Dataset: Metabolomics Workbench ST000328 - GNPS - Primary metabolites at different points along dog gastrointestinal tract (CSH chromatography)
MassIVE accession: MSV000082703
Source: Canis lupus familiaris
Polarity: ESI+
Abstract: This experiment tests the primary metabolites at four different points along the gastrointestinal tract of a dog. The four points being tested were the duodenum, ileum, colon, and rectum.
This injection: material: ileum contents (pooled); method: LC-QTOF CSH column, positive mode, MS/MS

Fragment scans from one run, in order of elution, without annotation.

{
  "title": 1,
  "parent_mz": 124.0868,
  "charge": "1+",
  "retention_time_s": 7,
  "data": [[83.0593, 100], [42.0331, 83], [49.9415, 13], [77.8735, 13], [118.9141, 13]]
}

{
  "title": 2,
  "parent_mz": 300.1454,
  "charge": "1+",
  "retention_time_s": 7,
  "data": [[106.0665, 100], [208.0576, 52], [93.0607, 40], [236.0975, 24], [137.1065, 23], [170.1273, 23], [250.9789, 14], [282.1283, 10], [208.1134, 10], [278.2832, 9], [138.0154, 9], [170.2168, 9], [150.9630, 8], [184.1059, 8], [219.1101, 8], [283.8385, 8]]
}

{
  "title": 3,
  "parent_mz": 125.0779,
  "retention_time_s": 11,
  "data": [[84.0658, 100], [108.0570, 63], [55.0527, 46], [55.0641, 35], [84.0482, 26], [84.0959, 24], [79.9229, 15], [67.0332, 13], [122.8481, 11], [65.0851, 10], [85.9548, 9]]
}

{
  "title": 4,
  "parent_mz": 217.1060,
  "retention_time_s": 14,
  "data": [[162.0884, 100], [55.0557, 90], [166.7948, 77], [91.1169, 62], [103.9632, 61], [167.0242, 60], [87.0339, 55], [162.2046, 55]]
}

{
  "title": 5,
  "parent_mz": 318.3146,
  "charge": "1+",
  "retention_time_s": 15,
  "data": [[91.0546, 100], [180.0527, 19], [49.0164, 16], [91.1215, 11], [171.8691, 11], [122.9440, 11], [285.1364, 10], [72.8910, 9], [308.2641, 9], [88.9439, 7], [212.0770, 7], [178.8209, 7], [247.0358, 6]]
}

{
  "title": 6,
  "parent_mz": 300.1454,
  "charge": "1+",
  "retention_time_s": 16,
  "data": [[106.0620, 100], [147.0247, 79], [282.1218, 28], [52.9899, 16], [248.2921, 13], [73.9648, 9], [233.0737, 8], [269.7339, 7], [263.9172, 6]]
}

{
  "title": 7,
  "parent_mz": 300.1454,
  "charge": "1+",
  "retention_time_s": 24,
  "data": [[106.0642, 100], [93.0580, 40], [80.0479, 38], [236.0819, 18], [106.1117, 14], [282.1375, 11], [205.2395, 9], [71.9629, 7], [271.9986, 6], [253.8743, 6], [260.0868, 5], [188.1963, 5], [125.0864, 5], [257.7577, 5], [90.9621, 5]]
}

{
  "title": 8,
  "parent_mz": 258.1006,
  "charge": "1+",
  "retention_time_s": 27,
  "data": [[93.0551, 100], [106.0639, 89], [144.8932, 5], [159.0380, 5], [49.9860, 5], [91.8794, 5]]
}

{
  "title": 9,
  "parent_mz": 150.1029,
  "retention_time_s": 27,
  "data": [[108.0736, 100], [106.0400, 69], [92.0507, 44], [113.8796, 41], [79.0604, 38], [124.0142, 29], [124.0476, 27], [91.9510, 27], [63.9079, 20], [108.1052, 19], [115.9758, 19]]
}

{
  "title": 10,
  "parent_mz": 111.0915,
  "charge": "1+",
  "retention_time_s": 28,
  "data": [[54.0350, 100], [82.0508, 47], [82.0707, 37], [96.0722, 20], [90.9736, 15]]
}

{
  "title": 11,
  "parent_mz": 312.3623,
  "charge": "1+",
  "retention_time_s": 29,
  "data": [[172.2043, 100], [85.0975, 81], [199.0816, 68], [49.9262, 54], [72.0866, 47], [163.1597, 35], [295.2061, 29], [199.1164, 23], [70.9438, 22], [83.9626, 21], [51.9338, 20], [195.1953, 17], [284.1294, 16], [78.0917, 16], [61.8864, 16], [228.7479, 15]]
}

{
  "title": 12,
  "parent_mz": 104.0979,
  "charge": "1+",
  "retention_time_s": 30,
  "data": [[58.0574, 100], [45.0270, 85], [60.0739, 83], [44.0432, 45], [45.0495, 42], [104.0951, 9], [59.0656, 8], [62.9214, 5], [43.0079, 5], [56.0372, 5], [71.0702, 4]]
}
